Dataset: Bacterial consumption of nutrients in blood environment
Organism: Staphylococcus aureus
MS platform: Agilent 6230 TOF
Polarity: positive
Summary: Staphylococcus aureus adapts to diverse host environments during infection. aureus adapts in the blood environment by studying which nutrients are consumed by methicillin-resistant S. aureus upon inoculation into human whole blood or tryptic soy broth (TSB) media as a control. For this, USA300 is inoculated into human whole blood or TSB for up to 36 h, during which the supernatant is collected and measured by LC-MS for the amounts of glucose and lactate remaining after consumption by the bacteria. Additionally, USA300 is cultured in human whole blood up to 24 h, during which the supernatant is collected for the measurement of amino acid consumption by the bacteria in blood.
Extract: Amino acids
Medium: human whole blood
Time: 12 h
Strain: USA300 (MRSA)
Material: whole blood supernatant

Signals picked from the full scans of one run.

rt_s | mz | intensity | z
1193 | 266.113 | 7.1e3 | -
1194 | 279.115 | 1.4e4 | -
1194 | 254.111 | 8.1e3 | -
1194 | 216.083 | 7.9e3 | -
1194 | 224.105 | 7.4e3 | -
1194 | 175.031 | 7.4e3 | -
1194 | 152.949 | 6.8e3 | -
1194 | 412.965 | 6.7e3 | -
1195 | 236.117 | 9.6e3 | -
1195 | 323.166 | 7.7e3 | -
1195 | 280.264 | 6.9e3 | -
1196 | 232.102 | 1.4e4 | -
1196 | 285.112 | 1.3e4 | -
1196 | 218.148 | 7.7e3 | -
1197 | 115.081 | 1.3e4 | -
1197 | 313.161 | 9.5e3 | -
1197 | 172.090 | 9.3e3 | -
1197 | 108.106 | 9.3e3 | -
1200 | 127.047 | 3.2e4 | -
1201 | 205.058 | 1.4e4 | -
1202 | 322.189 | 1.7e4 | -
1203 | 127.031 | 3.2e4 | -
1203 | 262.091 | 1.1e4 | -
1203 | 199.084 | 9.9e3 | -
1203 | 240.125 | 9.4e3 | -
1205 | 323.161 | 9.3e3 | -
1206 | 293.130 | 2.0e4 | -
1206 | 297.153 | 1.1e4 | -
1206 | 291.102 | 1.1e4 | -
1206 | 337.057 | 1.1e4 | -
1206 | 315.025 | 8.6e3 | -
1206 | 352.953 | 8.1e3 | -
1207 | 171.090 | 1.7e4 | -
1208 | 329.158 | 8.1e3 | -
1209 | 232.100 | 1.2e4 | -
1209 | 316.976 | 6.8e3 | -
1210 | 234.112 | 1.2e4 | -
1210 | 146.574 | 6.6e3 | -
1211 | 322.183 | 1.6e4 | -
1211 | 296.157 | 8.8e3 | -
1212 | 203.060 | 1.8e4 | -
1212 | 252.989 | 7.2e3 | -
1213 | 232.103 | 1.3e4 | -
1213 | 178.123 | 1.3e4 | -
1213 | 209.184 | 8.0e3 | -
1213 | 159.077 | 7.2e3 | -
1214 | 305.117 | 1.3e4 | -
1214 | 112.554 | 1.1e4 | -
1214 | 142.070 | 1.0e4 | -
1214 | 219.056 | 8.8e3 | -
1214 | 362.980 | 6.8e3 | -
1215 | 188.060 | 1.7e4 | -
1215 | 272.100 | 9.8e3 | -
1215 | 189.063 | 6.5e3 | -
1216 | 278.203 | 1.8e4 | -
1216 | 224.103 | 7.3e3 | -
1216 | 276.215 | 6.9e3 | -
1216 | 380.341 | 6.3e3 | -
1217 | 179.542 | 9.6e3 | -
1217 | 176.139 | 7.2e3 | -
1217 | 266.117 | 6.9e3 | -
1218 | 313.999 | 1.0e4 | -
1219 | 159.009 | 1.5e4 | -
1219 | 328.970 | 7.6e3 | -
1221 | 150.570 | 7.5e3 | -
1222 | 235.105 | 1.3e4 | -
1222 | 234.115 | 1.2e4 | -
1223 | 223.102 | 2.0e4 | -
1223 | 112.551 | 1.2e4 | -
1225 | 277.112 | 9.9e3 | -
1225 | 56.974 | 9.9e3 | -
1226 | 199.086 | 1.0e4 | -
1226 | 352.958 | 7.0e3 | -
1226 | 520.346 | 6.9e3 | -
1227 | 241.095 | 3.3e4 | -
1227 | 273.080 | 9.5e3 | -
1227 | 56.972 | 8.5e3 | -
1228 | 249.106 | 2.1e4 | -
1228 | 313.161 | 9.7e3 | -
1228 | 315.031 | 8.9e3 | -
1228 | 224.106 | 7.5e3 | -
1228 | 329.155 | 7.2e3 | -
1228 | 154.070 | 6.5e3 | -
1229 | 241.099 | 3.5e4 | -
1229 | 295.208 | 1.9e4 | -
1229 | 309.139 | 1.3e4 | -
1229 | 235.110 | 1.2e4 | -
1229 | 252.019 | 1.1e4 | -
1229 | 322.242 | 7.7e3 | -
1230 | 262.092 | 1.3e4 | -
1230 | 276.091 | 8.6e3 | -
1230 | 520.342 | 6.6e3 | -
1231 | 232.100 | 1.3e4 | -
1231 | 212.105 | 8.3e3 | -
1232 | 127.046 | 3.1e4 | -
1232 | 278.214 | 1.8e4 | 1
1232 | 413.225 | 8.4e3 | -
1232 | 209.184 | 7.0e3 | -
1233 | 159.010 | 1.4e4 | -
1233 | 232.151 | 8.4e3 | -
1233 | 69.983 | 6.7e3 | -
1234 | 153.074 | 9.8e3 | -
1234 | 302.972 | 8.3e3 | -
1234 | 216.092 | 8.3e3 | -
1234 | 321.028 | 7.2e3 | -
1235 | 309.139 | 1.4e4 | -
1235 | 236.118 | 9.6e3 | -
1235 | 218.056 | 6.4e3 | -
1237 | 228.098 | 2.5e4 | -
1237 | 263.089 | 1.9e4 | -
1237 | 213.108 | 1.6e4 | -
1237 | 264.101 | 6.9e3 | -
1240 | 307.126 | 1.3e4 | -
1240 | 204.027 | 7.4e3 | -
1241 | 127.032 | 3.4e4 | -
1241 | 144.119 | 1.7e4 | -
1241 | 200.006 | 1.6e4 | -
1241 | 232.108 | 1.5e4 | -
1241 | 399.242 | 7.2e3 | -
1241 | 212.107 | 7.1e3 | -
1241 | 109.535 | 7.0e3 | -
1241 | 146.576 | 6.6e3 | -
1241 | 189.061 | 6.6e3 | -
1242 | 277.119 | 9.5e3 | -
1242 | 104.062 | 6.4e3 | -
1243 | 127.069 | 3.1e4 | -
1243 | 280.154 | 9.4e3 | -
1243 | 106.951 | 6.8e3 | -
1244 | 297.153 | 1.1e4 | -
1244 | 150.572 | 6.9e3 | -
1245 | 115.080 | 1.4e4 | -
1245 | 254.115 | 9.5e3 | -
1246 | 115.045 | 3.1e4 | -
1246 | 224.103 | 7.4e3 | -
1246 | 325.155 | 6.8e3 | -
1246 | 175.028 | 6.7e3 | -
1247 | 279.120 | 1.3e4 | -
1248 | 322.184 | 1.8e4 | -
1248 | 278.203 | 1.7e4 | -
1249 | 315.025 | 8.6e3 | -
1249 | 104.059 | 7.5e3 | -
1249 | 250.176 | 6.5e3 | -
1250 | 325.160 | 6.8e3 | -
1251 | 172.087 | 1.1e4 | -
1252 | 76.039 | 1.5e4 | -
1254 | 127.046 | 3.3e4 | -
1254 | 159.013 | 1.6e4 | -
1254 | 246.123 | 1.4e4 | -
1254 | 337.055 | 1.1e4 | -
1254 | 277.174 | 6.4e3 | -
1255 | 246.066 | 1.9e4 | -
1255 | 112.554 | 1.2e4 | -
1255 | 170.075 | 1.2e4 | -
1255 | 240.125 | 9.7e3 | -
1255 | 232.151 | 8.8e3 | -
1256 | 170.078 | 1.4e4 | -
1256 | 113.048 | 8.9e3 | -
1257 | 329.158 | 8.2e3 | -
1258 | 241.101 | 3.5e4 | -
1258 | 295.206 | 2.1e4 | -
1259 | 192.080 | 1.2e4 | -
1259 | 278.146 | 1.0e4 | -
1259 | 172.092 | 9.6e3 | -
1260 | 336.323 | 8.2e3 | -
1260 | 218.145 | 6.7e3 | -
1261 | 323.164 | 8.2e3 | -
1261 | 113.051 | 8.0e3 | -
1261 | 219.128 | 7.8e3 | -
1261 | 172.129 | 7.2e3 | -
1262 | 200.006 | 1.5e4 | -
1262 | 235.106 | 1.3e4 | -
1262 | 273.086 | 9.9e3 | -
1263 | 309.142 | 1.4e4 | -
1263 | 302.975 | 7.5e3 | -
1263 | 266.110 | 6.9e3 | -
1264 | 281.134 | 1.2e4 | -
1264 | 112.552 | 1.2e4 | -
1264 | 179.543 | 8.7e3 | -
1264 | 209.186 | 7.3e3 | -
1264 | 362.980 | 7.2e3 | -
1265 | 182.106 | 2.6e4 | -
1265 | 228.097 | 2.4e4 | -
1265 | 315.023 | 7.5e3 | -
1265 | 325.158 | 7.5e3 | -
1265 | 256.119 | 6.7e3 | -
1265 | 62.490 | 6.5e3 | -
1266 | 280.161 | 9.7e3 | -
1266 | 268.125 | 9.4e3 | -
1267 | 104.105 | 1.3e4 | -
1267 | 154.074 | 7.2e3 | -
1268 | 327.146 | 1.2e4 | -
1268 | 316.977 | 7.7e3 | -
1268 | 264.108 | 7.2e3 | -
1268 | 369.064 | 6.9e3 | -
1269 | 273.166 | 6.4e3 | -
1270 | 241.097 | 3.2e4 | -
1270 | 213.110 | 1.6e4 | -
1270 | 279.124 | 1.4e4 | -
1270 | 235.112 | 1.2e4 | -
1270 | 321.029 | 7.3e3 | -
1270 | 399.240 | 6.5e3 | -
1271 | 305.117 | 1.3e4 | -
1271 | 212.104 | 8.1e3 | -
1272 | 313.997 | 1.0e4 | -
1272 | 325.163 | 7.6e3 | -
1272 | 115.552 | 7.0e3 | -
1273 | 127.032 | 3.2e4 | -
1273 | 115.047 | 3.0e4 | -
1273 | 295.206 | 2.1e4 | -
1273 | 296.160 | 8.5e3 | -
1273 | 216.087 | 7.7e3 | -
1274 | 115.081 | 1.3e4 | -
1274 | 254.110 | 8.7e3 | -
1275 | 285.113 | 1.3e4 | -
1275 | 277.116 | 9.8e3 | -
1275 | 219.138 | 7.6e3 | -
1276 | 188.059 | 1.7e4 | -
1276 | 291.103 | 1.1e4 | -
1276 | 209.184 | 7.5e3 | -
1277 | 262.095 | 1.3e4 | -
1277 | 309.145 | 1.2e4 | -
1277 | 154.071 | 6.7e3 | -
1278 | 228.098 | 2.5e4 | -
1278 | 297.158 | 1.3e4 | -
1278 | 252.990 | 6.5e3 | -
1279 | 192.082 | 9.6e3 | -
1280 | 232.103 | 1.4e4 | -
1280 | 276.088 | 8.1e3 | -
1280 | 292.140 | 6.4e3 | -
1281 | 223.101 | 2.0e4 | -
1282 | 76.040 | 1.6e4 | -
1282 | 327.076 | 1.2e4 | -
1282 | 224.106 | 7.6e3 | -
1282 | 250.175 | 7.1e3 | -
1283 | 399.245 | 7.4e3 | -
1283 | 520.342 | 7.3e3 | -
1283 | 264.110 | 6.9e3 | -
1284 | 76.036 | 1.7e4 | -
1284 | 248.090 | 1.4e4 | -
1284 | 337.055 | 1.1e4 | -
1284 | 272.102 | 1.0e4 | -
1285 | 302.970 | 8.2e3 | -
1285 | 189.058 | 6.9e3 | -
1286 | 248.084 | 1.2e4 | -
1286 | 115.079 | 1.2e4 | -
1287 | 200.054 | 1.3e4 | -
1287 | 316.976 | 7.7e3 | -
1288 | 199.084 | 1.0e4 | -
1288 | 68.020 | 7.0e3 | -
1289 | 322.184 | 1.7e4 | -
1289 | 84.994 | 1.1e4 | -
1290 | 171.089 | 1.9e4 | -
1290 | 281.136 | 1.2e4 | -
1290 | 172.088 | 1.0e4 | -
1290 | 313.161 | 1.0e4 | -
1290 | 277.126 | 9.3e3 | -
1290 | 266.111 | 7.3e3 | -
1290 | 290.123 | 6.4e3 | -
1291 | 293.136 | 2.4e4 | -
1291 | 323.160 | 8.9e3 | -
1291 | 159.081 | 6.8e3 | -
1291 | 362.983 | 6.5e3 | -
1292 | 104.100 | 1.4e4 | -
1292 | 176.043 | 8.0e3 | -
1292 | 276.215 | 6.6e3 | -
1293 | 293.132 | 2.5e4 | -
1293 | 159.004 | 1.3e4 | -
1293 | 212.106 | 7.9e3 | -
1294 | 235.108 | 1.3e4 | -
1294 | 280.159 | 1.0e4 | -
1294 | 104.061 | 7.0e3 | -
1294 | 209.183 | 6.8e3 | -
1294 | 328.968 | 6.8e3 | -
1294 | 189.066 | 6.5e3 | -
1296 | 159.008 | 1.4e4 | -
1296 | 199.127 | 1.0e4 | -
1297 | 270.114 | 1.4e4 | -
1297 | 248.087 | 1.2e4 | -
1297 | 288.113 | 1.2e4 | -
1297 | 170.076 | 1.1e4 | -
1297 | 362.974 | 7.4e3 | -
1298 | 192.079 | 1.1e4 | -
1298 | 315.031 | 9.0e3 | -
1298 | 216.093 | 7.5e3 | -
1298 | 321.137 | 6.4e3 | -
1299 | 327.142 | 1.2e4 | -
1300 | 236.114 | 1.0e4 | -
1300 | 113.048 | 8.3e3 | -
1301 | 322.187 | 1.6e4 | -
1301 | 309.142 | 1.4e4 | -
1301 | 279.125 | 1.3e4 | -
1301 | 252.991 | 6.6e3 | -
1301 | 159.073 | 6.4e3 | -
1302 | 132.081 | 3.4e4 | -
1302 | 234.114 | 1.4e4 | -
1302 | 307.128 | 1.3e4 | -
1302 | 224.107 | 7.4e3 | -
1302 | 321.029 | 6.6e3 | -
1302 | 412.968 | 6.5e3 | -
1303 | 104.105 | 1.3e4 | -
1303 | 218.145 | 6.8e3 | -
1304 | 233.081 | 1.5e4 | -
1304 | 115.080 | 1.4e4 | -
1304 | 235.112 | 1.3e4 | -
1304 | 381.213 | 8.1e3 | -
1305 | 232.108 | 1.5e4 | -
1305 | 314.001 | 8.3e3 | -
1305 | 325.157 | 7.8e3 | -
1305 | 328.970 | 7.3e3 | -
1305 | 68.020 | 6.5e3 | -
1306 | 127.047 | 3.3e4 | -
1306 | 322.183 | 1.7e4 | -
1306 | 277.128 | 9.3e3 | -
1306 | 254.117 | 8.7e3 | -
1306 | 290.126 | 6.3e3 | -
1307 | 199.085 | 9.8e3 | -
1307 | 62.490 | 7.0e3 | -
1308 | 296.159 | 1.0e4 | -
1308 | 413.225 | 8.7e3 | -
1308 | 109.536 | 6.5e3 | -
1309 | 170.078 | 1.3e4 | -
1309 | 112.554 | 1.3e4 | -
1309 | 153.076 | 7.4e3 | -
1311 | 322.188 | 1.8e4 | -
1311 | 323.160 | 9.6e3 | -
1313 | 192.083 | 9.4e3 | -
1314 | 295.206 | 2.2e4 | -
1314 | 319.136 | 8.3e3 | -
1314 | 204.024 | 6.3e3 | -
1315 | 297.158 | 1.2e4 | -
1315 | 142.070 | 1.1e4 | -
1315 | 147.002 | 7.0e3 | -
1316 | 205.059 | 1.6e4 | -
1317 | 127.068 | 2.9e4 | -
1317 | 264.107 | 7.1e3 | -
1318 | 219.137 | 8.0e3 | -
1318 | 175.030 | 7.3e3 | -
1319 | 200.006 | 1.3e4 | -
1319 | 262.098 | 1.2e4 | -
1319 | 297.154 | 1.1e4 | -
1319 | 319.139 | 8.5e3 | -
1319 | 216.087 | 7.7e3 | -
1320 | 399.245 | 7.6e3 | -
1322 | 223.103 | 2.0e4 | -
1323 | 305.118 | 1.3e4 | -
1323 | 302.974 | 8.3e3 | -
1324 | 362.976 | 7.1e3 | -
1325 | 144.564 | 6.4e3 | -
1326 | 309.145 | 1.3e4 | -
1326 | 159.005 | 1.2e4 | -
1326 | 115.552 | 7.4e3 | -
1327 | 337.050 | 9.3e3 | -
1327 | 268.125 | 9.0e3 | -
1328 | 293.133 | 2.6e4 | -
1328 | 285.112 | 1.4e4 | -
1328 | 112.554 | 1.3e4 | -
1328 | 273.083 | 8.8e3 | -
1328 | 250.177 | 7.3e3 | -
1328 | 351.183 | 6.5e3 | -
1329 | 302.969 | 7.6e3 | -
1330 | 233.083 | 1.4e4 | -
1330 | 200.006 | 1.3e4 | -
1330 | 200.053 | 1.1e4 | -
1330 | 291.105 | 1.1e4 | -
1331 | 312.151 | 1.0e4 | -
1331 | 224.104 | 8.4e3 | -
1332 | 235.114 | 1.3e4 | -
1332 | 339.164 | 6.4e3 | -
1333 | 293.135 | 2.5e4 | -
1333 | 76.036 | 1.7e4 | -
1334 | 182.992 | 1.3e4 | -
1334 | 345.017 | 6.7e3 | -
1335 | 127.031 | 3.3e4 | -
1335 | 281.137 | 1.3e4 | -
1335 | 278.147 | 9.8e3 | -
1335 | 254.122 | 8.7e3 | -
1335 | 302.972 | 7.8e3 | -
1336 | 115.080 | 1.4e4 | -
1336 | 327.145 | 1.2e4 | -
1336 | 296.154 | 8.9e3 | -
1336 | 104.060 | 7.1e3 | -
1336 | 252.989 | 6.9e3 | -
1337 | 228.097 | 2.2e4 | -
1337 | 203.062 | 1.9e4 | -
1337 | 144.119 | 1.7e4 | -
1337 | 262.095 | 1.2e4 | -
1337 | 323.158 | 9.7e3 | -
1338 | 301.114 | 6.3e3 | -
1339 | 209.184 | 7.7e3 | -
1339 | 218.145 | 7.7e3 | -
1339 | 154.073 | 7.2e3 | -
1339 | 147.002 | 7.1e3 | -
1340 | 127.047 | 3.1e4 | -
1340 | 246.124 | 1.3e4 | -
1340 | 248.092 | 1.2e4 | -
1340 | 192.078 | 1.2e4 | -
1340 | 276.089 | 8.1e3 | -
1340 | 191.544 | 7.0e3 | -
1341 | 277.123 | 1.1e4 | -
1341 | 290.123 | 6.3e3 | -
